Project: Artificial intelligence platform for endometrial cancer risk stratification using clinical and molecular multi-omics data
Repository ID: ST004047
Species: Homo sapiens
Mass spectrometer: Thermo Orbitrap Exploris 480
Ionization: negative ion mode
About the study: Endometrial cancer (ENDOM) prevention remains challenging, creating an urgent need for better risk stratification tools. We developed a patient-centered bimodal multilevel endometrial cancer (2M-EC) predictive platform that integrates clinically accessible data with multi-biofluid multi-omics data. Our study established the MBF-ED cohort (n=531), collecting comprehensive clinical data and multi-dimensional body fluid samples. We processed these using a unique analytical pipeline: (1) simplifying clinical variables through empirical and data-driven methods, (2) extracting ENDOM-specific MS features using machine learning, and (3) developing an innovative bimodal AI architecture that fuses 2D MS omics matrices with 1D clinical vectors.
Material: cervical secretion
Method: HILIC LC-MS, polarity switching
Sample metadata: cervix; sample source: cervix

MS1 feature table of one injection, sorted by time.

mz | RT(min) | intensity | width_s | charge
776.532 | 2.71 | 8.3e5 | 7 | 1
756.591 | 2.71 | 7.9e5 | 7 | 1
499.656 | 2.71 | 3.4e5 | 12 | -
894.485 | 2.71 | 3.0e5 | 7 | -
904.515 | 2.71 | 2.2e5 | 10 | -
144.030 | 2.71 | 1.6e5 | 5 | -
282.039 | 2.72 | 6.6e5 | 10 | -
979.349 | 2.72 | 3.5e5 | 13 | -
248.980 | 2.72 | 2.4e5 | 26 | -
237.077 | 2.72 | 2.3e5 | 14 | -
896.489 | 2.72 | 2.3e5 | 7 | -
91.967 | 2.72 | 2.1e5 | 11 | -
91.286 | 2.72 | 2.0e5 | 3 | -
489.491 | 2.72 | 1.7e5 | 7 | -
817.583 | 2.72 | 1.6e5 | 3 | -
426.988 | 2.72 | 1.6e5 | 9 | -
807.584 | 2.74 | 4.5e5 | 7 | 1
839.512 | 2.74 | 2.0e5 | 9 | -
91.173 | 2.74 | 1.8e5 | 11 | -
91.060 | 2.74 | 1.4e5 | 7 | -
200.056 | 2.75 | 3.9e5 | 9 | -
944.511 | 2.75 | 3.4e5 | 8 | -
497.659 | 2.75 | 2.9e5 | 3 | -
330.481 | 2.75 | 2.9e5 | 9 | -
82.030 | 2.75 | 2.1e5 | 9 | -
246.982 | 2.75 | 1.5e5 | 15 | -
111.020 | 2.76 | 1.3e6 | 10 | -
728.560 | 2.76 | 1.2e6 | 9 | 1
755.579 | 2.76 | 7.7e5 | 8 | -
90.951 | 2.76 | 6.1e5 | 9 | -
878.516 | 2.76 | 5.6e5 | 7 | 1
876.504 | 2.76 | 4.9e5 | 5 | 1
91.175 | 2.76 | 4.7e5 | 8 | -
100.004 | 2.76 | 4.2e5 | 13 | -
85.396 | 2.76 | 4.0e5 | 8 | -
85.620 | 2.76 | 2.9e5 | 9 | -
91.062 | 2.76 | 2.8e5 | 7 | -
852.549 | 2.76 | 2.6e5 | 6 | -
851.541 | 2.76 | 2.5e5 | 5 | -
747.561 | 2.76 | 2.2e5 | 8 | -
479.278 | 2.76 | 2.0e5 | 7 | -
754.537 | 2.76 | 1.8e5 | 7 | -
256.236 | 2.76 | 1.8e5 | 6 | -
85.507 | 2.76 | 1.8e5 | 7 | -
258.056 | 2.76 | 1.6e5 | 5 | -
762.507 | 2.77 | 1.8e6 | 10 | 1
738.508 | 2.77 | 1.4e6 | 9 | 1
778.551 | 2.77 | 1.2e6 | 7 | 1
698.513 | 2.77 | 9.5e5 | 9 | 1
110.025 | 2.77 | 5.2e5 | 9 | -
155.058 | 2.77 | 4.7e5 | 8 | -
854.500 | 2.77 | 3.3e5 | 9 | -
82.729 | 2.77 | 3.3e5 | 7 | -
756.553 | 2.77 | 3.1e5 | 5 | -
782.567 | 2.77 | 2.9e5 | 7 | -
781.558 | 2.77 | 2.6e5 | 7 | -
140.035 | 2.77 | 2.5e5 | 9 | -
464.346 | 2.77 | 2.1e5 | 11 | -
166.984 | 2.77 | 1.7e5 | 11 | -
294.180 | 2.77 | 1.6e5 | 17 | -
483.369 | 2.78 | 2.5e5 | 15 | -
407.989 | 2.78 | 1.9e5 | 16 | -
152.035 | 2.78 | 1.7e5 | 7 | -
731.334 | 2.78 | 1.6e5 | 5 | -
740.524 | 2.79 | 2.4e6 | 7 | 1
88.060 | 2.79 | 1.4e6 | 7 | -
244.096 | 2.79 | 1.4e6 | 9 | -
82.505 | 2.79 | 1.1e6 | 7 | -
197.808 | 2.79 | 1.1e6 | 21 | -
850.489 | 2.79 | 8.0e5 | 8 | 1
700.528 | 2.79 | 6.3e5 | 10 | 1
88.171 | 2.79 | 5.9e5 | 7 | -
730.574 | 2.79 | 5.6e5 | 7 | 1
866.463 | 2.79 | 4.9e5 | 8 | 1
82.617 | 2.79 | 4.3e5 | 7 | -
246.093 | 2.79 | 4.3e5 | 9 | -
88.284 | 2.79 | 4.1e5 | 7 | -
160.842 | 2.79 | 2.6e5 | 11 | -
778.513 | 2.79 | 2.4e5 | 5 | -
702.543 | 2.79 | 2.4e5 | 7 | -
636.496 | 2.79 | 2.4e5 | 14 | -
88.394 | 2.79 | 2.1e5 | 5 | -
88.395 | 2.79 | 2.0e5 | 4 | -
82.841 | 2.79 | 1.7e5 | 5 | -
517.324 | 2.79 | 1.6e5 | 7 | -
391.285 | 2.79 | 1.5e5 | 6 | -
790.512 | 2.80 | 1.4e6 | 5 | 1
281.249 | 2.80 | 7.0e5 | 10 | -
768.517 | 2.80 | 5.4e5 | 5 | 1
780.560 | 2.80 | 5.2e5 | 9 | -
88.282 | 2.80 | 3.4e5 | 7 | -
1050.019 | 2.80 | 3.3e5 | 13 | -
850.536 | 2.80 | 2.5e5 | 12 | -
728.522 | 2.80 | 2.4e5 | 7 | -
555.273 | 2.80 | 2.3e5 | 4 | -
480.310 | 2.80 | 2.1e5 | 12 | -
461.327 | 2.80 | 2.0e5 | 7 | -
870.469 | 2.80 | 2.0e5 | 6 | -
833.524 | 2.80 | 1.9e5 | 7 | -
339.254 | 2.80 | 1.8e5 | 4 | -
468.378 | 2.80 | 1.7e5 | 3 | -
1050.684 | 2.80 | 1.6e5 | 9 | -
487.329 | 2.80 | 1.6e5 | 11 | -
89.970 | 2.81 | 8.2e5 | 29 | -
944.012 | 2.81 | 4.4e5 | 9 | -
1105.517 | 2.81 | 2.0e5 | 10 | 1
947.507 | 2.81 | 1.5e5 | 5 | -
716.523 | 2.82 | 1.8e6 | 7 | 1
461.991 | 2.82 | 2.9e5 | 7 | -
980.679 | 2.82 | 2.5e5 | 10 | -
836.675 | 2.82 | 2.1e5 | 9 | -
480.657 | 2.82 | 2.0e5 | 9 | -
437.327 | 2.82 | 1.9e5 | 13 | -
942.017 | 2.82 | 1.5e5 | 5 | -
766.512 | 2.84 | 1.2e6 | 4 | -
714.508 | 2.84 | 1.0e6 | 7 | 1
824.520 | 2.84 | 6.5e5 | 9 | 1
764.496 | 2.84 | 2.8e5 | 3 | -
835.542 | 2.84 | 2.2e5 | 6 | -
257.078 | 2.84 | 2.0e5 | 9 | -
204.067 | 2.85 | 6.8e5 | 12 | -
144.970 | 2.85 | 6.4e5 | 29 | -
774.529 | 2.85 | 4.2e5 | 8 | -
409.986 | 2.85 | 3.3e5 | 14 | -
943.014 | 2.85 | 2.9e5 | 7 | -
283.052 | 2.85 | 2.7e5 | 7 | -
491.488 | 2.85 | 2.1e5 | 7 | -
946.508 | 2.85 | 2.1e5 | 10 | -
70.946 | 2.86 | 1.9e6 | 13 | -
96.922 | 2.86 | 1.3e6 | 9 | -
79.957 | 2.86 | 1.2e6 | 9 | -
87.973 | 2.86 | 1.1e6 | 29 | -
945.010 | 2.86 | 6.1e5 | 5 | -
106.981 | 2.86 | 6.1e5 | 8 | -
694.667 | 2.86 | 3.5e5 | 20 | -
123.949 | 2.86 | 3.4e5 | 29 | -
330.481 | 2.86 | 3.3e5 | 6 | -
516.658 | 2.86 | 2.3e5 | 7 | -
444.656 | 2.86 | 2.1e5 | 5 | -
1077.018 | 2.86 | 1.7e5 | 3 | -
770.529 | 2.86 | 1.4e5 | 4 | -
108.920 | 2.87 | 3.0e5 | 13 | -
785.002 | 2.87 | 2.8e5 | 17 | -
303.980 | 2.87 | 2.0e5 | 5 | -
1079.018 | 2.87 | 1.4e5 | 8 | -
311.140 | 2.88 | 8.0e5 | 6 | -
509.288 | 2.88 | 6.4e5 | 5 | -
832.525 | 2.88 | 2.5e5 | 7 | -
479.148 | 2.88 | 2.2e5 | 6 | -
226.108 | 2.88 | 2.1e5 | 11 | -
161.009 | 2.88 | 2.1e5 | 5 | -
193.979 | 2.89 | 1.1e6 | 17 | -
507.273 | 2.89 | 6.4e5 | 5 | 1
499.657 | 2.89 | 4.5e5 | 5 | -
696.664 | 2.89 | 3.7e5 | 14 | -
773.516 | 2.89 | 3.5e5 | 4 | -
784.336 | 2.89 | 3.4e5 | 6 | -
943.513 | 2.89 | 3.1e5 | 7 | -
694.001 | 2.89 | 2.9e5 | 15 | -
808.514 | 2.89 | 2.9e5 | 3 | -
807.513 | 2.89 | 2.9e5 | 5 | -
500.988 | 2.89 | 2.8e5 | 8 | -
730.668 | 2.89 | 2.6e5 | 3 | -
730.004 | 2.89 | 2.3e5 | 5 | -
489.491 | 2.89 | 2.3e5 | 7 | -
102.020 | 2.90 | 2.2e6 | 11 | -
140.976 | 2.90 | 1.8e6 | 29 | -
142.973 | 2.90 | 1.8e6 | 29 | -
98.025 | 2.90 | 1.7e6 | 2 | -
72.943 | 2.90 | 1.4e6 | 21 | -
195.976 | 2.90 | 1.3e6 | 10 | -
822.505 | 2.90 | 6.7e5 | 6 | 1
838.006 | 2.90 | 6.4e5 | 13 | -
329.483 | 2.90 | 4.8e5 | 9 | -
498.991 | 2.90 | 4.8e5 | 3 | -
515.992 | 2.90 | 4.3e5 | 5 | -
462.989 | 2.90 | 4.0e5 | 9 | -
945.510 | 2.90 | 4.0e5 | 15 | 2
355.984 | 2.90 | 3.8e5 | 8 | -
464.986 | 2.90 | 3.8e5 | 9 | -
980.015 | 2.90 | 3.8e5 | 4 | -
119.035 | 2.90 | 3.6e5 | 7 | -
125.946 | 2.90 | 3.6e5 | 15 | -
301.983 | 2.90 | 3.5e5 | 7 | -
836.009 | 2.90 | 3.2e5 | 13 | -
445.988 | 2.90 | 2.6e5 | 4 | -
382.486 | 2.90 | 1.8e5 | 9 | -
552.659 | 2.90 | 1.8e5 | 8 | -
144.067 | 2.90 | 1.6e5 | 3 | -
246.982 | 2.90 | 1.6e5 | 6 | -
281.054 | 2.91 | 8.2e5 | 13 | -
197.973 | 2.91 | 6.5e5 | 20 | -
695.333 | 2.91 | 5.3e5 | 3 | -
756.517 | 2.91 | 4.5e5 | 13 | -
443.171 | 2.91 | 4.2e5 | 10 | -
837.341 | 2.91 | 2.9e5 | 13 | -
357.982 | 2.91 | 2.8e5 | 5 | -
463.988 | 2.91 | 2.5e5 | 5 | -
490.490 | 2.91 | 2.5e5 | 5 | -
465.985 | 2.91 | 2.2e5 | 3 | -
485.331 | 2.91 | 2.1e5 | 8 | -
1052.682 | 2.91 | 2.0e5 | 16 | -
411.983 | 2.91 | 1.8e5 | 5 | -
439.343 | 2.91 | 1.7e5 | 10 | -
267.124 | 2.92 | 2.6e6 | 4 | 1
170.119 | 2.92 | 6.9e5 | 5 | -
840.004 | 2.92 | 5.4e5 | 4 | -
806.510 | 2.92 | 5.0e5 | 7 | -
93.973 | 2.92 | 4.3e5 | 3 | -
74.940 | 2.92 | 4.2e5 | 3 | -
173.005 | 2.92 | 2.9e5 | 3 | -
735.521 | 2.92 | 2.5e5 | 9 | -
331.480 | 2.92 | 2.5e5 | 9 | -
356.208 | 2.92 | 2.4e5 | 9 | -
156.981 | 2.92 | 2.3e5 | 5 | -
162.839 | 2.92 | 2.2e5 | 15 | -
199.805 | 2.94 | 6.7e5 | 21 | -
116.035 | 2.94 | 6.1e5 | 19 | -
489.358 | 2.94 | 5.2e5 | 13 | -
328.484 | 2.94 | 3.2e5 | 7 | -
329.233 | 2.95 | 1.7e6 | 26 | 1
308.187 | 2.95 | 7.1e5 | 22 | -
112.896 | 2.95 | 5.0e5 | 10 | -
345.228 | 2.95 | 3.2e5 | 14 | -
116.929 | 2.96 | 2.8e6 | 17 | -
152.999 | 2.96 | 2.4e6 | 3 | -
177.078 | 2.96 | 1.7e6 | 3 | -
277.033 | 2.96 | 1.6e6 | 3 | -
108.977 | 2.96 | 1.5e6 | 3 | -
93.973 | 2.96 | 1.3e6 | 2 | -
81.953 | 2.96 | 1.2e6 | 4 | -
289.033 | 2.96 | 1.2e6 | 3 | -
221.068 | 2.96 | 1.2e6 | 3 | -
124.007 | 2.96 | 1.1e6 | 4 | -
195.811 | 2.96 | 1.0e6 | 20 | -
137.892 | 2.96 | 7.3e5 | 11 | -
129.056 | 2.96 | 7.2e5 | 33 | -
288.778 | 2.96 | 6.8e5 | 23 | -
156.002 | 2.96 | 6.6e5 | 3 | -
491.309 | 2.96 | 6.2e5 | 5 | -
167.017 | 2.96 | 6.1e5 | 3 | -
487.283 | 2.96 | 4.2e5 | 4 | -
223.977 | 2.96 | 4.2e5 | 3 | -
135.895 | 2.97 | 2.0e6 | 5 | -
153.869 | 2.97 | 2.0e6 | 10 | -
341.010 | 2.97 | 1.6e6 | 3 | -
88.040 | 2.97 | 1.3e6 | 3 | -
155.866 | 2.97 | 1.1e6 | 11 | -
232.011 | 2.97 | 1.0e6 | 14 | -
149.987 | 2.97 | 7.1e5 | 5 | -
356.983 | 2.97 | 6.1e5 | 6 | -
249.098 | 2.97 | 5.3e5 | 9 | -
307.040 | 2.97 | 4.3e5 | 5 | -
754.504 | 2.97 | 2.6e5 | 9 | -
594.483 | 2.97 | 2.4e5 | 9 | -
229.012 | 2.98 | 1.6e6 | 12 | -
251.928 | 2.98 | 1.4e6 | 3 | -
225.935 | 2.98 | 1.1e6 | 4 | -
894.815 | 2.98 | 1.0e6 | 3 | -
132.900 | 2.98 | 8.7e5 | 11 | -
171.008 | 2.98 | 7.6e5 | 7 | -
650.139 | 2.98 | 6.6e5 | 5 | -
111.031 | 2.98 | 4.1e5 | 35 | -
276.030 | 2.98 | 3.7e5 | 25 | -
155.046 | 2.98 | 3.1e5 | 18 | -
283.130 | 2.98 | 2.7e5 | 9 | -
214.145 | 2.99 | 1.3e6 | 7 | -
236.105 | 2.99 | 9.7e5 | 34 | -
758.533 | 2.99 | 8.8e5 | 8 | -
538.420 | 2.99 | 7.6e5 | 9 | -
208.028 | 2.99 | 7.4e5 | 8 | -
358.224 | 2.99 | 7.4e5 | 13 | -
138.971 | 2.99 | 6.3e5 | 25 | -
514.323 | 2.99 | 6.1e5 | 7 | -
836.555 | 2.99 | 6.1e5 | 6 | -
848.520 | 2.99 | 6.0e5 | 10 | -
798.528 | 2.99 | 5.9e5 | 9 | -
92.025 | 2.99 | 5.8e5 | 11 | -
685.528 | 2.99 | 5.7e5 | 5 | -
454.275 | 2.99 | 5.3e5 | 12 | -
471.242 | 2.99 | 5.1e5 | 8 | -
687.544 | 2.99 | 5.1e5 | 15 | 1
279.029 | 2.99 | 4.8e5 | 22 | -
310.174 | 2.99 | 4.8e5 | 12 | -
198.840 | 2.99 | 4.8e5 | 11 | -
72.993 | 2.99 | 4.7e5 | 33 | -
266.044 | 2.99 | 4.7e5 | 23 | -
561.380 | 2.99 | 4.6e5 | 5 | -
166.062 | 2.99 | 4.3e5 | 25 | -
171.066 | 2.99 | 3.8e5 | 5 | -
796.510 | 2.99 | 3.8e5 | 5 | -
133.014 | 2.99 | 3.7e5 | 21 | -
105.019 | 2.99 | 3.3e5 | 15 | -
99.926 | 2.99 | 3.3e5 | 28 | -
369.240 | 2.99 | 3.1e5 | 9 | -
363.158 | 2.99 | 2.9e5 | 12 | -
215.002 | 2.99 | 2.8e5 | 12 | -
878.564 | 2.99 | 2.7e5 | 3 | -
483.369 | 2.99 | 2.7e5 | 7 | -
356.208 | 2.99 | 2.1e5 | 3 | -
429.243 | 2.99 | 2.0e5 | 6 | -
194.049 | 3.00 | 2.1e6 | 5 | -
96.922 | 3.00 | 1.8e6 | 14 | -
293.176 | 3.00 | 1.1e6 | 34 | -
808.526 | 3.00 | 9.3e5 | 7 | 1
313.239 | 3.00 | 7.7e5 | 10 | -
245.013 | 3.00 | 7.7e5 | 5 | -
221.155 | 3.00 | 7.0e5 | 53 | -
374.221 | 3.00 | 6.1e5 | 18 | -
341.114 | 3.00 | 4.9e5 | 5 | -
324.182 | 3.00 | 4.8e5 | 10 | -
369.228 | 3.00 | 4.5e5 | 15 | -
131.071 | 3.00 | 4.2e5 | 9 | -
124.972 | 3.00 | 4.1e5 | 16 | -
258.171 | 3.00 | 3.7e5 | 5 | -
735.521 | 3.00 | 3.7e5 | 3 | -
298.024 | 3.00 | 3.7e5 | 26 | -
748.528 | 3.00 | 3.1e5 | 7 | -
822.567 | 3.00 | 2.9e5 | 6 | -
509.385 | 3.00 | 2.8e5 | 13 | -
321.095 | 3.00 | 2.6e5 | 3 | -
190.037 | 3.00 | 2.6e5 | 5 | -
103.004 | 3.00 | 2.4e5 | 19 | -
204.067 | 3.00 | 2.1e5 | 10 | -
507.368 | 3.00 | 2.1e5 | 7 | -
225.046 | 3.00 | 2.0e5 | 17 | -
762.507 | 3.00 | 2.0e5 | 4 | -
126.905 | 3.01 | 9.7e5 | 42 | -
802.559 | 3.01 | 7.9e5 | 7 | -
339.200 | 3.01 | 7.6e5 | 29 | -
115.015 | 3.01 | 6.7e5 | 10 | -
399.250 | 3.01 | 6.6e5 | 11 | -
241.985 | 3.01 | 5.6e5 | 3 | -
221.999 | 3.01 | 4.7e5 | 3 | -
430.296 | 3.01 | 4.5e5 | 5 | -
246.019 | 3.01 | 4.2e5 | 7 | -
821.808 | 3.01 | 4.0e5 | 19 | -
152.884 | 3.01 | 3.9e5 | 15 | -
299.186 | 3.01 | 3.5e5 | 17 | -
218.024 | 3.01 | 2.8e5 | 19 | -
517.390 | 3.01 | 2.6e5 | 6 | -
312.226 | 3.01 | 2.4e5 | 11 | -
192.990 | 3.01 | 2.2e5 | 13 | -
144.067 | 3.01 | 2.1e5 | 6 | -
171.041 | 3.01 | 2.0e5 | 25 | -
518.361 | 3.01 | 2.0e5 | 5 | -
818.591 | 3.01 | 1.7e5 | 14 | -
326.111 | 3.02 | 2.2e6 | 9 | 1
537.416 | 3.02 | 1.6e6 | 9 | -
135.051 | 3.02 | 9.1e5 | 11 | -
849.525 | 3.02 | 3.4e5 | 11 | -
213.088 | 3.02 | 2.8e5 | 17 | -
110.025 | 3.02 | 2.7e5 | 41 | -
196.011 | 3.02 | 2.7e5 | 20 | -
177.913 | 3.02 | 2.3e5 | 8 | -
242.176 | 3.02 | 2.1e5 | 11 | -
852.550 | 3.03 | 1.3e6 | 7 | 1
158.021 | 3.03 | 5.3e5 | 8 | -
100.004 | 3.03 | 4.9e5 | 42 | -
201.026 | 3.03 | 4.1e5 | 7 | -
227.104 | 3.03 | 3.0e5 | 23 | -
169.062 | 3.03 | 2.3e5 | 37 | -
113.049 | 3.03 | 2.2e5 | 7 | -
216.051 | 3.03 | 2.2e5 | 5 | -
850.536 | 3.05 | 1.5e6 | 6 | 1
325.184 | 3.05 | 1.4e6 | 27 | -
293.118 | 3.05 | 1.3e6 | 7 | 1
311.169 | 3.05 | 1.2e6 | 28 | -
552.274 | 3.05 | 1.1e6 | 4 | 1
777.782 | 3.05 | 1.0e6 | 17 | 1
315.041 | 3.05 | 9.3e5 | 31 | -
800.544 | 3.05 | 9.1e5 | 9 | 1
196.843 | 3.05 | 7.2e5 | 9 | -
759.771 | 3.05 | 4.7e5 | 9 | -
803.563 | 3.05 | 4.3e5 | 6 | -
535.400 | 3.05 | 4.1e5 | 17 | -
773.516 | 3.05 | 3.8e5 | 6 | -
795.792 | 3.05 | 3.7e5 | 18 | -
150.887 | 3.05 | 3.5e5 | 15 | -
257.151 | 3.05 | 3.3e5 | 6 | -
186.114 | 3.05 | 3.2e5 | 45 | -
95.952 | 3.05 | 3.1e5 | 43 | -
282.029 | 3.05 | 3.0e5 | 7 | -
148.077 | 3.05 | 2.5e5 | 5 | -
516.354 | 3.05 | 2.4e5 | 8 | -
300.068 | 3.05 | 2.3e5 | 9 | -
570.172 | 3.05 | 2.2e5 | 5 | -
211.000 | 3.05 | 2.1e5 | 9 | -
282.146 | 3.05 | 2.0e5 | 3 | -
199.072 | 3.05 | 1.5e5 | 3 | -
137.036 | 3.06 | 2.7e6 | 7 | 1
774.529 | 3.06 | 2.7e6 | 6 | 1
636.496 | 3.06 | 6.6e5 | 7 | 1
339.229 | 3.06 | 6.4e5 | 17 | -
297.153 | 3.06 | 4.3e5 | 21 | -
237.091 | 3.06 | 3.8e5 | 7 | -
884.478 | 3.06 | 3.5e5 | 3 | -
231.081 | 3.06 | 3.0e5 | 9 | -
816.576 | 3.06 | 2.9e5 | 28 | 1
876.596 | 3.06 | 2.3e5 | 6 | -
